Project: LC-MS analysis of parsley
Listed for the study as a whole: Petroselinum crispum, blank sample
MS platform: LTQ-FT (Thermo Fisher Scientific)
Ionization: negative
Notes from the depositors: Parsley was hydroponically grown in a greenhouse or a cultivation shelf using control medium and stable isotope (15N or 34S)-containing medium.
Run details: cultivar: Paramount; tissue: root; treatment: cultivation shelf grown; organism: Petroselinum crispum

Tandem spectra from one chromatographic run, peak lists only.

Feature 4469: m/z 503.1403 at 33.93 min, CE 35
# Mass, abundance
163.031, 2
306.219, 2
323.056, 7
341.257, 6
353.317, 2
382.963, 2
386.989, 3
409.085, 3
411.417, 4
413.164, 6
423.289, 3
438.309, 2
443.286, 5
444.436, 3
457.263, 100
458.083, 4
459.262, 14
461.235, 11
467.216, 41
484.381, 4
485.461, 9

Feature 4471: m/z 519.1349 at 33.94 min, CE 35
# Mass, abundance
181.085, 4
195.029, 9
208.842, 2
229.902, 3
249.311, 3
275.023, 6
277.216, 3
335.191, 5
357.229, 100
373.171, 3
387.372, 5
399.428, 5
405.167, 5
429.397, 2
445.274, 5
461.202, 18
473.103, 6
475.175, 58
483.295, 10
501.167, 6

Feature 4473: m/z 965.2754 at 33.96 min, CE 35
# Mass, abundance
433.372, 22
445.432, 3
475.232, 100
481.418, 24
517.103, 4
519.013, 10
532.350, 29
584.583, 6
612.301, 23
633.153, 4
640.230, 3
667.860, 5
752.356, 17
758.245, 15
801.620, 7
803.040, 4
877.867, 5
918.611, 4
920.783, 4
921.498, 8
929.450, 7
946.334, 9

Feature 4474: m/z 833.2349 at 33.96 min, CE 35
# Mass, abundance
290.111, 2
385.243, 5
445.306, 100
446.334, 3
499.153, 2
500.525, 2
610.759, 5
628.563, 4
663.220, 6
664.508, 3
711.237, 3
747.310, 2
753.206, 4
767.111, 3
772.534, 2
785.962, 3
788.284, 13
789.173, 21
813.124, 3
814.515, 5
815.623, 9

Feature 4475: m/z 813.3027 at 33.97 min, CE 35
# Mass, abundance
326.026, 13
327.266, 7
338.174, 19
445.220, 85
447.297, 17
483.380, 17
488.486, 7
628.232, 6
650.200, 11
651.061, 16
663.507, 13
695.337, 7
703.408, 9
723.448, 14
735.315, 9
741.526, 7
745.161, 9
768.489, 16
769.307, 9
777.422, 19
790.503, 17
795.157, 100

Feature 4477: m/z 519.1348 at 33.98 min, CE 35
# Mass, abundance
148.938, 3
177.163, 2
180.955, 15
182.962, 4
195.054, 8
213.271, 5
309.325, 4
341.247, 3
357.244, 100
439.184, 5
445.324, 5
458.813, 3
461.093, 19
475.187, 72
483.122, 3
501.128, 13

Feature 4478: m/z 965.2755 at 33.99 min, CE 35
# Mass, abundance
305.113, 9
414.136, 24
433.185, 15
446.407, 12
473.955, 10
475.307, 100
476.527, 12
512.287, 13
519.230, 23
545.096, 13
577.312, 8
630.851, 8
748.234, 13
750.508, 7
841.346, 7
918.479, 7
919.284, 10
921.343, 8
925.426, 15
929.276, 7
946.624, 21
947.778, 8

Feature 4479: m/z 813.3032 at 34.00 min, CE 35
# Mass, abundance
258.789, 8
273.117, 9
311.355, 10
353.308, 18
377.165, 15
380.423, 13
384.855, 8
395.443, 19
445.223, 100
447.459, 14
489.423, 9
551.538, 8
626.496, 22
637.219, 9
651.691, 14
665.322, 15
698.183, 8
727.238, 12
753.188, 9
769.350, 16
794.557, 20
795.597, 38

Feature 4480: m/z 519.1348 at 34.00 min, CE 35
# Mass, abundance
181.212, 3
181.972, 6
254.039, 5
275.000, 4
306.220, 5
340.371, 4
355.824, 11
356.770, 6
357.678, 27
358.310, 48
404.287, 4
413.119, 9
422.200, 4
442.089, 5
446.029, 13
462.386, 6
476.218, 100
484.569, 4
490.519, 4
498.421, 15
500.273, 4
502.400, 6

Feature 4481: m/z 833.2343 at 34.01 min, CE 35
# Mass, abundance
306.230, 5
373.075, 4
415.328, 4
427.332, 3
443.275, 6
444.694, 7
445.358, 100
469.177, 3
489.455, 2
532.300, 3
589.411, 6
661.117, 3
701.217, 4
725.000, 8
745.154, 6
747.209, 6
768.785, 5
770.109, 5
788.304, 11
789.320, 40
796.358, 4
814.517, 3

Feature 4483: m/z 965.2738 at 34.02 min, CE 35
# Mass, abundance
337.707, 6
433.379, 26
445.287, 52
446.257, 10
467.263, 13
468.348, 19
475.294, 100
487.399, 12
495.497, 9
505.374, 4
517.760, 18
519.080, 22
621.455, 14
695.539, 12
771.445, 11
833.139, 13
836.195, 7
851.136, 5
877.348, 18
920.663, 23
929.631, 5
947.475, 6

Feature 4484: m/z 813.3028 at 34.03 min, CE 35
# Mass, abundance
311.320, 5
329.342, 9
337.094, 10
353.213, 5
365.293, 4
395.187, 5
413.356, 10
414.317, 4
445.250, 100
484.729, 4
537.475, 9
546.083, 4
586.961, 9
609.488, 4
637.379, 6
723.121, 7
727.246, 6
749.491, 14
769.369, 4
778.435, 6
794.621, 13
795.297, 65

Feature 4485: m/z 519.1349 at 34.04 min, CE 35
# Mass, abundance
253.858, 6
276.129, 8
279.987, 6
312.208, 6
316.843, 5
333.277, 7
358.277, 30
401.231, 6
422.131, 9
446.152, 13
457.282, 10
460.519, 5
462.190, 29
474.195, 7
475.215, 5
476.281, 100
484.460, 7
486.260, 6
498.268, 4
501.352, 11
502.264, 29
511.134, 4

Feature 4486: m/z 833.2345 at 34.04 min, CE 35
# Mass, abundance
292.977, 4
388.335, 2
394.055, 3
414.172, 2
445.217, 100
463.085, 2
497.515, 3
561.302, 7
562.265, 6
586.599, 4
616.190, 14
629.160, 2
670.423, 2
711.464, 15
746.453, 9
758.132, 4
788.147, 18
789.320, 29
802.609, 7
810.778, 2
814.784, 18
815.628, 11

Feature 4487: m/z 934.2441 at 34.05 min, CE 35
# Mass, abundance
367.131, 7
414.152, 61
415.020, 14
445.245, 29
447.508, 42
475.436, 15
487.347, 67
488.236, 11
490.025, 16
495.436, 18
560.437, 15
607.146, 20
616.280, 32
651.238, 14
742.210, 24
743.478, 9
848.254, 100
852.121, 28
889.182, 10
890.131, 74
894.543, 35
915.252, 73

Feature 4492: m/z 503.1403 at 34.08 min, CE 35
# Mass, abundance
165.130, 4
241.873, 3
423.198, 6
439.335, 4
443.310, 19
457.266, 100
459.266, 6
461.286, 25
467.129, 11
484.331, 4
485.423, 11

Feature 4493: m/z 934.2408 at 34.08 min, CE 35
# Mass, abundance
325.064, 13
449.423, 10
481.388, 16
487.283, 21
566.240, 19
646.146, 11
723.984, 13
758.390, 11
769.310, 17
771.821, 19
783.201, 10
798.486, 31
819.680, 72
829.827, 26
830.437, 22
846.512, 12
847.268, 10
848.386, 61
861.366, 9
888.424, 13
889.586, 7
890.552, 100

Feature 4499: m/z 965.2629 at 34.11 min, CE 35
# Mass, abundance
415.247, 11
433.346, 9
438.308, 13
445.276, 65
474.186, 13
475.305, 100
481.154, 7
518.831, 8
519.664, 22
524.994, 6
529.575, 6
538.696, 10
549.333, 25
625.710, 13
643.332, 24
784.259, 15
836.516, 32
920.503, 25
921.302, 16
929.187, 22
946.122, 61
947.511, 7

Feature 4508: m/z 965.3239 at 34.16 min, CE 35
# Mass, abundance
393.064, 12
445.280, 52
474.078, 7
475.237, 100
481.088, 7
518.028, 12
518.948, 37
640.838, 8
645.106, 11
671.125, 6
672.230, 8
723.464, 10
736.304, 5
878.514, 5
899.574, 4
921.261, 15
928.716, 36
929.348, 5
946.454, 9
947.391, 11

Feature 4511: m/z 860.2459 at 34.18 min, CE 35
# Mass, abundance
396.969, 22
413.186, 24
429.169, 36
437.850, 13
445.272, 13
447.337, 59
471.304, 14
499.078, 36
558.010, 31
567.101, 100
583.280, 35
589.992, 20
637.398, 13
685.470, 46
687.361, 16
698.323, 88
699.512, 76
740.350, 44
802.994, 13
829.155, 14
841.968, 27
843.140, 24

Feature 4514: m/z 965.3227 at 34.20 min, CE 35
# Mass, abundance
415.403, 3
433.388, 9
445.267, 42
475.285, 100
511.576, 15
517.103, 22
518.129, 21
518.904, 26
531.375, 5
533.921, 4
611.458, 3
740.569, 5
789.656, 6
843.577, 10
874.504, 7
877.790, 6
919.439, 5
920.387, 30
921.579, 23
928.694, 2
947.334, 19

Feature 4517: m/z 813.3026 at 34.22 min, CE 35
# Mass, abundance
256.040, 10
337.989, 22
343.167, 13
445.412, 100
446.309, 40
646.725, 27
648.200, 22
663.164, 26
680.482, 31
681.280, 37
692.573, 43
699.325, 15
727.525, 19
729.327, 28
736.458, 9
746.316, 27
753.789, 9
766.404, 17
770.441, 30
778.402, 81
795.382, 90
796.339, 87

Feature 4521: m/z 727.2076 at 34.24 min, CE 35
# Mass, abundance
565.252, 100

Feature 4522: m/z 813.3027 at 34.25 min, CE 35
# Mass, abundance
353.015, 18
366.110, 12
378.194, 16
437.388, 11
445.312, 21
446.333, 39
457.303, 13
475.388, 20
544.554, 10
632.614, 18
678.301, 16
679.582, 13
753.447, 27
766.148, 18
768.442, 17
769.934, 19
778.478, 31
792.029, 12
795.675, 91
796.417, 100
804.775, 42
805.813, 33

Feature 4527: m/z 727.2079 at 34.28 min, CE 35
# Mass, abundance
565.277, 100

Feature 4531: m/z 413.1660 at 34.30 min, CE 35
# Mass, abundance
367.211, 100

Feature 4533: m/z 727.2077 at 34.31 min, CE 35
# Mass, abundance
565.262, 100

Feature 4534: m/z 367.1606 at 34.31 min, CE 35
# Mass, abundance
161.042, 9
233.204, 2
235.085, 100

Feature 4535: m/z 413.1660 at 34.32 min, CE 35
# Mass, abundance
135.980, 56
137.049, 4
190.050, 2
208.140, 7
234.066, 20
252.078, 100
297.979, 2
299.202, 4
367.210, 95
368.321, 52
396.185, 32

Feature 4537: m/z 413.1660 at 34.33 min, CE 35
# Mass, abundance
367.213, 100

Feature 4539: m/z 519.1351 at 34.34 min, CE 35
# Mass, abundance
151.130, 4
161.211, 4
167.079, 3
193.238, 5
195.145, 3
221.225, 5
265.182, 5
337.084, 8
343.240, 6
357.272, 100
386.256, 3
439.156, 5
445.489, 5
447.402, 4
457.208, 6
458.707, 5
461.405, 4
475.163, 24
477.238, 3
481.466, 4
485.192, 4
501.226, 31

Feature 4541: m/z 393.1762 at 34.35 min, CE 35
# Mass, abundance
142.930, 4
160.967, 5
179.030, 51
277.158, 2
290.931, 3
347.128, 100
349.087, 2
375.270, 8

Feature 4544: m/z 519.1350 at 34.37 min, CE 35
# Mass, abundance
146.181, 12
177.089, 6
181.187, 7
195.061, 14
221.230, 5
260.286, 6
298.268, 6
306.123, 8
327.188, 5
337.152, 11
357.217, 100
399.314, 11
423.280, 5
432.466, 6
435.321, 7
457.300, 5
461.309, 7
467.218, 28
475.264, 52
481.265, 6
493.410, 22
501.206, 63

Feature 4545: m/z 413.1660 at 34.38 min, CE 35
# Mass, abundance
367.241, 100

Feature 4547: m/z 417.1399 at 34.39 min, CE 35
# Mass, abundance
143.036, 5
148.984, 15
160.845, 8
191.069, 5
220.946, 15
250.769, 4
293.224, 19
311.086, 100

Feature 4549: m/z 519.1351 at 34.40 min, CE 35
# Mass, abundance
193.065, 11
194.979, 16
271.968, 6
283.224, 3
303.362, 6
306.293, 14
325.087, 6
338.339, 7
341.066, 3
343.242, 18
350.852, 4
357.181, 62
383.066, 3
433.356, 8
445.466, 4
467.220, 10
473.229, 16
475.300, 31
482.845, 10
483.487, 21
485.249, 6
501.140, 100

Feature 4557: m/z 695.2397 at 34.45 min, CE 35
# Mass, abundance
485.535, 2
502.817, 4
532.649, 3
575.364, 4
609.507, 2
649.269, 100
651.373, 59
677.493, 5

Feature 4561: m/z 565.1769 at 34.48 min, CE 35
# Mass, abundance
357.179, 100
518.431, 2

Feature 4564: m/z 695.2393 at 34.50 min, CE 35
# Mass, abundance
459.280, 3
469.476, 3
487.282, 4
489.299, 2
563.304, 4
565.316, 2
643.643, 2
649.284, 100
651.352, 96
657.142, 2
672.148, 3
676.343, 3
677.225, 5

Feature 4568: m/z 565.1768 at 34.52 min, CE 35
# Mass, abundance
357.237, 100

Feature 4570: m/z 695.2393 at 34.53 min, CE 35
# Mass, abundance
245.040, 5
273.322, 9
383.356, 3
459.208, 5
475.563, 4
485.654, 4
487.117, 4
517.554, 4
533.005, 6
539.192, 10
557.361, 5
574.023, 5
580.494, 7
583.058, 3
607.361, 4
615.431, 3
649.257, 81
650.645, 12
651.450, 100
658.648, 4
659.376, 9
677.339, 12

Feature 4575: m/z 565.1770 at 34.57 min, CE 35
# Mass, abundance
357.262, 100
518.527, 6
547.165, 3

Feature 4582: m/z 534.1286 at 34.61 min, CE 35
# Mass, abundance
190.059, 48
248.278, 27
304.170, 20
307.006, 28
354.149, 51
357.311, 11
360.325, 41
371.039, 20
384.048, 22
386.195, 17
396.144, 83
412.917, 11
444.401, 34
456.267, 30
467.877, 100
472.291, 78
488.129, 46
489.449, 81
490.240, 49
499.224, 15
514.347, 30
516.337, 97

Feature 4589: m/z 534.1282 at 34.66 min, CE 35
# Mass, abundance
190.099, 69
224.123, 49
256.054, 21
256.852, 27
338.314, 23
354.328, 39
359.293, 91
393.331, 76
396.245, 52
401.478, 47
413.194, 29
414.171, 49
418.206, 34
418.986, 46
446.467, 20
448.289, 22
462.675, 43
471.421, 31
488.026, 45
490.033, 38
516.415, 100
517.689, 25

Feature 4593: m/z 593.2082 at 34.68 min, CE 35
# Mass, abundance
269.038, 5
278.261, 11
301.248, 6
335.267, 6
357.355, 7
367.149, 11
385.209, 30
392.483, 5
427.350, 6
429.942, 5
435.322, 9
455.230, 8
464.319, 6
473.148, 26
497.406, 11
503.304, 15
505.330, 14
506.393, 16
517.281, 5
547.304, 100
549.309, 56
575.357, 37

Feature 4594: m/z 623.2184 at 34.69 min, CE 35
# Mass, abundance
248.918, 5
259.136, 4
273.135, 9
323.158, 10
340.962, 6
347.188, 37
348.664, 6
411.235, 4
447.039, 7
461.269, 35
485.209, 100
499.038, 3
525.249, 4
537.287, 4
541.957, 8
561.358, 5
577.506, 5
579.310, 5
587.380, 5
591.383, 3
593.521, 6
605.245, 6

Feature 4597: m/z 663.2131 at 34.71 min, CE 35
# Mass, abundance
201.039, 42
219.025, 23
221.082, 26
243.158, 33
262.744, 16
305.108, 48
321.348, 22
323.054, 25
339.214, 64
381.232, 100
387.120, 16
399.270, 17
401.021, 21
423.178, 39
483.161, 23
502.819, 17
507.517, 19
575.374, 24
619.275, 82
643.501, 15
644.653, 65
645.299, 67

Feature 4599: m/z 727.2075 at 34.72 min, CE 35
# Mass, abundance
565.262, 100

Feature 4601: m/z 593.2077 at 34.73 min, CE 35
# Mass, abundance
197.033, 8
384.893, 4
395.231, 5
398.390, 4
403.404, 5
417.318, 14
431.282, 4
434.299, 8
435.215, 4
460.383, 11
461.234, 4
473.483, 33
479.390, 11
503.257, 9
505.080, 6
509.339, 4
531.648, 4
545.049, 5
547.369, 100
549.303, 66
556.886, 7
575.345, 45

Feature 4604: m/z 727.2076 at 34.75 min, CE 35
# Mass, abundance
565.256, 100

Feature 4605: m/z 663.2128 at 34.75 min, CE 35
# Mass, abundance
219.059, 27
221.280, 12
243.134, 11
248.912, 11
263.061, 9
305.274, 27
306.009, 13
321.195, 13
323.074, 30
339.112, 19
381.148, 38
399.263, 10
405.292, 10
477.527, 15
501.021, 10
503.459, 11
513.399, 13
607.547, 24
619.360, 100
644.730, 27
645.394, 48
654.127, 17

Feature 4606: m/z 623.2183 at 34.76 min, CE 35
# Mass, abundance
249.230, 8
299.066, 7
323.076, 12
347.083, 41
355.389, 5
427.216, 5
437.088, 5
447.325, 8
460.378, 11
461.351, 38
485.225, 100
486.342, 7
499.110, 4
505.210, 6
516.927, 7
533.247, 13
577.269, 22
579.173, 23
593.490, 18
600.029, 7
603.981, 5
605.409, 14

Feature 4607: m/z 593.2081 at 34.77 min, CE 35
# Mass, abundance
176.110, 6
323.343, 9
388.439, 15
417.166, 12
419.489, 5
433.831, 25
442.285, 5
455.078, 11
461.290, 6
473.327, 14
479.380, 5
505.390, 25
506.348, 27
514.116, 4
524.143, 4
533.021, 4
547.356, 100
548.500, 21
549.340, 30
574.632, 24
575.395, 23
584.302, 10

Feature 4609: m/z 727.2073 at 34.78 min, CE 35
# Mass, abundance
565.267, 100

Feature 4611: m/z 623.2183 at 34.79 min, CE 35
# Mass, abundance
248.841, 6
272.940, 6
299.100, 4
323.077, 23
347.163, 26
447.237, 3
460.057, 3
461.254, 26
485.271, 100
486.309, 7
500.162, 3
533.344, 5
535.186, 4
545.303, 6
577.267, 11
578.557, 3
579.231, 20
589.205, 5
593.494, 6
604.340, 7
605.041, 7
614.498, 2

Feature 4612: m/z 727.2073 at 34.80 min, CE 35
# Mass, abundance
565.273, 100
566.251, 29

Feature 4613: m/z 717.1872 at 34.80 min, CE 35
# Mass, abundance
221.938, 7
244.114, 7
269.330, 10
299.032, 29
401.322, 7
454.224, 12
455.237, 6
504.518, 10
515.438, 7
518.120, 10
523.178, 17
534.022, 11
542.922, 9
555.295, 9
578.902, 29
589.895, 8
599.625, 9
669.374, 8
673.423, 28
681.429, 24
698.336, 100
699.398, 72

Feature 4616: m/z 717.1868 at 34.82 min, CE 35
# Mass, abundance
341.987, 7
392.367, 11
416.078, 16
418.104, 10
420.653, 9
427.873, 5
476.086, 7
541.186, 24
554.481, 15
583.585, 21
585.522, 5
588.313, 13
601.556, 10
602.527, 9
610.856, 8
664.404, 9
669.605, 6
672.489, 56
673.544, 15
680.350, 15
698.375, 100
699.278, 26

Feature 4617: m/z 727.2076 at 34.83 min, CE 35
# Mass, abundance
565.298, 100
566.257, 29

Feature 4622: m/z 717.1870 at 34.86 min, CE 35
# Mass, abundance
299.259, 45
334.082, 12
407.231, 17
437.225, 21
464.052, 18
537.706, 19
540.231, 14
560.764, 14
571.736, 52
572.439, 29
588.669, 18
629.346, 45
655.147, 17
657.712, 16
662.517, 16
672.016, 16
673.072, 37
673.679, 16
681.538, 32
695.730, 18
698.478, 100
699.375, 14

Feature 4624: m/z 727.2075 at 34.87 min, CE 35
# Mass, abundance
565.283, 100
566.230, 30

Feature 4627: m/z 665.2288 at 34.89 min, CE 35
# Mass, abundance
221.126, 3
315.257, 6
341.123, 7
459.196, 17
477.344, 7
485.252, 5
487.522, 2
503.285, 100
504.565, 2
505.275, 20
521.328, 15
575.384, 5
621.247, 18
647.318, 3

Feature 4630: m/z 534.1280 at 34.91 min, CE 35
# Mass, abundance
172.974, 19
254.226, 12
268.093, 14
336.362, 12
338.393, 12
342.403, 46
355.211, 24
359.426, 47
386.281, 10
396.480, 17
415.261, 12
431.471, 12
442.378, 10
445.915, 27
446.536, 10
447.275, 52
466.129, 40
471.073, 100
489.125, 15
490.224, 83
492.999, 20
514.539, 16
